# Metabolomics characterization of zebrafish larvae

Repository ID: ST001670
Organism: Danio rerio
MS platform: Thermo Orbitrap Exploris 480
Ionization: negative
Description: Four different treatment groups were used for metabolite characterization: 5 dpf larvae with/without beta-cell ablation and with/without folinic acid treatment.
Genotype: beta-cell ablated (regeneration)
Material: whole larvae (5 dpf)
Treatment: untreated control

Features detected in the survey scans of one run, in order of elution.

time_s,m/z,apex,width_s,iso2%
440,714.995,2.9e5,3,-
440,509.065,2.6e5,5,-
440,332.123,2.5e5,4,-
440,632.100,2.3e5,3,-
440,382.140,1.9e5,5,-
440,117.046,1.7e5,18,-
440,198.918,1.5e5,4,-
441,130.062,4.6e5,3,-
441,581.089,4.5e5,6,-
441,730.077,3.6e5,3,-
441,724.207,2.5e5,3,-
441,149.055,2.4e5,9,-
441,195.951,2.4e5,9,-
441,292.934,1.8e5,5,-
441,96.945,1.6e5,11,-
441,233.025,1.4e5,4,-
442,126.965,4.5e5,40,-
442,123.048,3.6e5,7,-
442,120.032,3.1e5,34,-
442,184.073,2.3e5,6,-
442,83.025,1.5e5,9,-
442,143.035,6.4e5,8,-
442,279.037,6.2e5,6,-
442,98.964,3.1e5,7,-
442,105.038,2.6e5,8,-
442,285.058,2.4e5,6,-
443,245.097,6.8e5,5,-
443,238.128,6.0e5,2,-
443,322.067,5.7e5,5,-
443,75.535,5.3e5,4,-
443,709.124,4.7e5,3,-
443,402.099,4.7e5,4,-
443,360.141,4.5e5,5,-
443,178.940,4.5e5,8,-
443,475.143,4.2e5,5,-
443,118.041,4.2e5,8,-
443,167.066,3.9e5,7,-
443,324.117,3.7e5,7,-
443,197.102,3.6e5,5,-
443,397.102,3.6e5,4,-
443,176.926,3.5e5,5,-
443,289.986,3.4e5,5,-
443,97.959,3.0e5,6,-
443,142.975,2.8e5,7,-
443,156.991,2.6e5,9,-
443,286.129,2.6e5,4,-
443,236.023,2.5e5,5,-
443,807.099,2.5e5,4,-
443,147.959,2.2e5,6,-
443,196.941,2.2e5,5,-
443,497.085,1.4e5,3,-
444,282.118,6.0e5,5,-
444,669.706,6.0e5,5,-
444,196.923,4.2e5,5,-
444,112.052,3.4e5,11,-
444,668.704,2.1e5,3,-
444,619.215,5.4e5,4,-
444,196.933,5.4e5,7,-
444,555.120,5.3e5,5,-
444,93.009,4.5e5,4,-
444,257.142,2.4e5,10,-
444,572.114,2.1e5,3,-
444,367.086,2.1e5,4,-
445,334.066,6.7e5,5,-
445,261.073,6.7e5,4,-
445,485.114,4.6e5,3,-
445,596.067,4.6e5,5,-
445,258.039,3.5e5,3,-
445,579.027,3.1e5,4,-
445,554.618,2.5e5,5,-
445,294.928,2.5e5,9,-
445,413.016,2.4e5,4,-
445,294.041,2.3e5,3,-
445,287.129,2.0e5,4,-
445,289.010,2.0e5,5,-
445,432.042,1.9e5,3,-
445,368.584,1.9e5,5,-
445,241.012,1.9e5,4,-
445,480.091,1.5e5,6,-
445,75.009,1.1e5,12,-
446,390.901,5.8e5,3,-
446,283.069,5.1e5,5,-
446,137.041,4.3e5,4,-
446,266.055,4.3e5,4,-
446,348.105,2.4e5,3,-
446,642.092,1.8e5,8,-
446,333.063,1.7e5,5,-
446,402.011,1.4e5,5,-
446,367.955,1.4e5,3,-
446,129.056,9.3e4,12,-
446,186.965,3.4e5,5,-
446,413.043,2.7e5,4,-
446,205.035,7.6e4,20,-
447,233.078,6.5e5,5,-
447,334.112,6.1e5,4,-
447,412.869,5.9e5,4,-
447,787.126,5.8e5,3,-
447,387.010,4.2e5,3,-
447,216.928,4.0e5,6,-
447,314.893,3.9e5,3,-
447,246.073,3.7e5,5,-
447,274.105,3.7e5,4,-
447,770.117,3.6e5,4,-
447,318.143,3.6e5,4,-
447,238.981,3.6e5,5,-
447,243.099,3.4e5,4,-
447,603.965,3.1e5,5,-
447,723.912,3.0e5,3,-
447,314.905,2.9e5,5,-
447,319.043,2.8e5,4,-
447,559.086,2.7e5,4,-
447,442.017,2.7e5,6,-
447,344.005,2.5e5,5,-
447,254.123,2.5e5,3,-
447,334.880,2.5e5,4,-
447,514.081,2.3e5,2,-
447,178.973,2.2e5,7,-
447,205.989,2.2e5,3,-
447,505.012,2.1e5,5,-
447,769.115,1.9e5,3,-
447,184.002,1.8e5,5,-
447,858.054,1.7e5,3,-
447,254.959,1.7e5,5,-
447,199.001,1.6e5,3,-
447,454.976,1.6e5,5,-
447,362.051,1.5e5,3,-
447,269.063,1.4e5,3,-
447,786.122,1.4e5,3,-
447,492.007,1.3e5,4,-
447,372.081,1.0e5,3,-
447,519.001,1.0e5,3,-
447,115.004,9.0e4,4,-
447,301.033,8.7e4,5,-
447,171.006,7.5e4,7,-
448,293.486,6.0e5,4,-
448,227.104,5.5e5,4,-
448,689.149,5.3e5,3,-
448,625.934,4.8e5,4,-
448,285.049,4.7e5,4,-
448,361.452,4.5e5,4,-
448,219.023,4.2e5,4,-
448,285.978,4.2e5,3,-
448,520.005,4.0e5,5,-
448,260.089,3.7e5,4,-
448,209.030,3.3e5,9,-
448,292.488,3.0e5,4,-
448,276.937,2.8e5,6,-
448,319.973,2.7e5,4,-
448,516.973,1.9e5,3,-
448,445.097,1.8e5,4,-
448,382.115,1.8e5,5,-
448,688.146,1.8e5,3,-
448,342.522,1.7e5,3,-
448,302.452,1.6e5,5,-
448,296.056,1.5e5,5,-
448,290.099,1.3e5,5,-
448,252.992,9.7e4,3,-
448,198.918,9.4e4,5,-
448,278.950,9.0e4,5,-
448,164.957,8.9e4,3,-
448,252.491,6.6e5,6,-
448,196.895,5.6e5,5,-
448,587.979,4.6e5,4,-
448,198.983,3.9e5,8,-
448,191.067,3.3e5,3,-
448,264.039,2.7e5,4,-
448,202.120,2.6e5,7,-
448,236.903,2.3e5,5,-
448,270.985,2.2e5,3,-
448,165.040,2.1e5,9,-
448,358.066,2.0e5,4,-
448,176.944,1.9e5,6,-
448,411.109,1.7e5,3,-
448,240.107,1.7e5,3,-
448,175.946,1.7e5,5,-
448,219.062,1.5e5,3,-
448,264.474,1.4e5,3,-
448,262.032,1.3e5,3,-
448,337.054,1.2e5,4,-
448,589.978,1.1e5,3,-
448,283.264,1.0e5,15,-
448,134.018,9.7e4,7,-
448,428.027,9.7e4,5,-
448,320.110,8.6e4,6,-
448,201.040,8.3e4,4,-
448,187.109,6.8e4,5,-
449,184.010,6.0e5,10,-
449,201.026,5.7e5,9,-
449,445.053,4.4e5,4,-
449,217.003,4.3e5,12,-
449,312.083,4.1e5,4,-
449,635.188,3.7e5,5,-
449,623.166,2.5e5,5,-
449,316.589,2.2e5,4,-
449,135.030,2.0e5,8,-
449,338.989,1.7e5,8,-
449,147.030,1.4e5,19,-
449,166.995,1.3e5,5,-
449,187.010,1.3e5,4,-
449,344.631,1.2e5,4,-
449,136.024,1.2e5,3,-
449,129.019,1.1e5,16,-
449,735.170,1.1e5,3,-
449,634.185,1.0e5,4,-
449,169.995,9.9e4,12,-
449,310.578,9.7e4,5,-
449,207.015,9.4e4,8,-
449,267.048,8.1e4,4,-
449,418.584,7.2e4,8,-
449,342.071,7.1e4,4,-
449,196.073,6.4e4,7,-
449,262.093,6.0e4,3,-
450,311.080,6.3e5,4,-
450,111.009,4.1e5,5,-
450,212.085,3.4e5,5,-
450,312.579,3.2e5,4,-
450,318.591,2.5e5,5,-
450,269.089,2.2e5,7,-
450,333.029,1.9e5,5,-
450,300.950,1.8e5,4,-
450,346.055,1.3e5,7,-
450,255.039,1.2e5,6,-
450,70.800,1.0e5,3,-
450,310.003,1.0e5,2,-
450,651.210,8.8e4,4,-
450,272.089,8.5e4,3,-
450,285.114,8.2e4,5,-
450,569.552,7.9e4,3,-
450,304.061,7.7e4,5,-
450,349.054,7.5e4,4,-
450,171.103,7.4e4,9,-
450,345.552,6.6e4,3,-
450,143.071,6.2e4,7,-
450,484.966,6.1e4,4,-
450,281.249,6.0e4,7,-
450,273.465,2.1e5,6,-
450,171.030,9.6e4,14,-
450,306.462,7.7e4,5,-
450,248.024,6.9e4,6,-
450,144.067,6.3e4,5,-
451,91.044,2.1e5,4,-
451,98.974,1.7e5,3,-
451,121.033,1.6e5,22,-
451,93.021,1.4e5,77,-
451,278.977,1.4e5,5,-
451,246.489,8.5e4,4,-
451,331.126,7.1e4,6,-
451,184.028,6.9e4,4,-
451,257.474,6.1e4,3,-
451,564.952,6.0e4,7,-
452,493.984,5.5e5,5,-
452,159.078,2.2e5,5,-
452,265.068,2.1e5,4,-
452,240.977,2.0e5,6,-
452,373.102,2.0e5,4,-
452,261.132,1.7e5,4,-
452,347.121,1.4e5,4,-
452,257.114,1.2e5,5,-
452,886.365,1.1e5,4,-
452,480.135,9.2e4,5,-
452,317.110,8.0e4,7,-
452,659.028,7.2e4,5,-
452,89.037,6.9e4,3,-
452,329.010,6.9e4,3,-
453,166.088,5.3e5,4,-
453,189.052,4.3e5,4,-
453,350.107,3.5e5,4,-
453,220.119,2.9e5,4,-
453,271.070,2.8e5,5,-
453,365.135,2.3e5,4,-
453,258.075,2.1e5,4,-
453,321.060,2.0e5,8,-
453,250.021,1.8e5,4,-
453,291.168,1.7e5,3,-
453,203.104,1.6e5,5,-
453,251.962,1.4e5,5,-
453,163.025,1.3e5,27,-
453,359.109,1.3e5,4,-
453,492.983,1.2e5,5,-
453,356.100,1.1e5,3,-
453,886.210,1.0e5,7,-
453,165.085,9.5e4,3,-
453,212.065,9.3e4,3,-
453,886.134,9.2e4,5,-
453,337.083,9.0e4,3,-
453,166.095,8.9e4,4,-
453,283.114,8.3e4,3,-
453,450.162,7.5e4,4,-
453,131.059,7.2e4,3,-
453,349.104,6.1e4,3,-
453,481.977,3.3e5,5,-
453,355.088,1.4e5,4,-
453,402.011,1.3e5,7,-
453,206.103,1.1e5,4,-
453,202.987,1.1e5,14,-
453,146.082,8.3e4,4,-
453,301.109,7.1e4,5,-
454,494.001,1.2e5,3,-
454,307.981,9.5e4,6,-
454,318.965,7.4e4,7,-
455,287.125,5.0e5,5,-
455,111.009,4.3e5,5,-
455,341.076,4.1e5,5,-
455,149.072,1.1e5,5,-
455,385.102,6.3e4,5,-
456,237.989,6.6e5,5,-
456,486.221,1.3e5,5,-
456,130.087,1.1e5,16,-
456,513.314,7.9e4,5,-
456,384.118,7.9e4,4,-
456,195.114,6.0e4,5,-
457,216.028,3.6e5,5,-
457,521.984,3.4e5,5,-
457,196.895,2.0e5,4,-
457,119.054,2.0e5,6,-
457,537.002,1.9e5,5,-
457,289.115,1.4e5,4,-
457,217.989,1.2e5,6,-
457,281.031,9.6e4,3,-
457,457.036,9.2e4,6,-
457,226.128,8.0e4,5,-
457,334.437,6.8e4,9,-
457,300.992,6.4e4,4,-
457,196.037,2.9e5,18,-
457,271.473,8.5e4,5,-
457,809.808,7.9e4,5,-
457,532.159,6.5e4,3,-
457,232.014,6.1e4,4,-
458,375.154,5.1e5,4,-
458,173.009,2.3e5,14,-
458,452.049,1.0e5,5,-
458,381.042,9.5e4,3,-
458,389.168,7.8e4,5,-
458,334.132,6.5e4,3,-
459,331.128,6.9e5,3,-
459,102.056,4.3e5,5,-
459,397.115,2.7e5,5,-
459,120.032,2.4e5,11,-
459,303.095,1.1e5,5,-
459,170.013,7.6e4,5,-
459,439.097,5.2e5,4,9
459,121.030,3.1e5,31,-
459,180.095,2.8e5,5,-
459,77.029,2.6e5,5,-
459,189.088,2.4e5,5,-
459,181.107,2.1e5,5,-
459,452.121,1.6e5,4,-
459,893.845,1.5e5,5,-
459,102.020,1.4e5,9,-
459,280.088,1.1e5,5,-
459,294.077,1.0e5,4,-
459,111.020,7.1e4,7,-
459,485.069,6.3e4,5,-
459,171.078,6.1e4,7,-
459,187.109,6.0e4,4,-
460,164.039,4.0e5,7,-
460,123.061,3.8e5,6,-
460,518.143,3.1e5,7,-
460,175.072,2.1e5,5,-
460,365.134,1.9e5,6,-
460,457.131,6.8e4,5,-
462,286.081,2.6e5,6,-
462,257.091,6.4e4,3,-
463,438.105,6.9e5,4,-
463,104.035,6.6e5,4,-
463,109.041,4.6e5,5,-
463,313.113,3.6e5,3,-
463,312.026,3.3e5,4,-
463,146.059,3.1e5,5,-
463,151.069,2.6e5,5,-
463,250.050,1.6e5,6,-
463,437.102,1.5e5,3,-
463,134.062,1.4e5,5,-
463,373.209,1.3e5,3,-
463,408.206,1.2e5,4,-
463,341.109,1.2e5,5,-
463,298.142,1.0e5,5,-
463,125.036,9.6e4,6,-
463,182.059,9.1e4,6,-
463,301.117,8.2e4,4,-
463,80.002,7.9e4,20,-
463,336.510,7.4e4,7,-
463,101.072,7.1e4,5,-
463,287.074,6.0e4,9,-
463,88.988,4.1e5,3,-
463,265.021,2.1e5,7,-
463,220.062,1.4e5,4,-
463,403.195,1.3e5,3,-
463,323.078,1.1e5,4,-
463,426.105,8.3e4,3,-
463,213.049,7.5e4,7,-
463,329.087,6.3e4,5,-
464,117.046,1.3e5,62,-
464,335.139,8.4e4,4,-
464,378.012,7.0e4,6,-
464,339.113,6.8e4,5,-
464,229.060,6.6e4,5,-
465,87.009,1.3e5,7,-
465,255.139,9.1e4,5,-
465,211.109,6.9e4,4,-
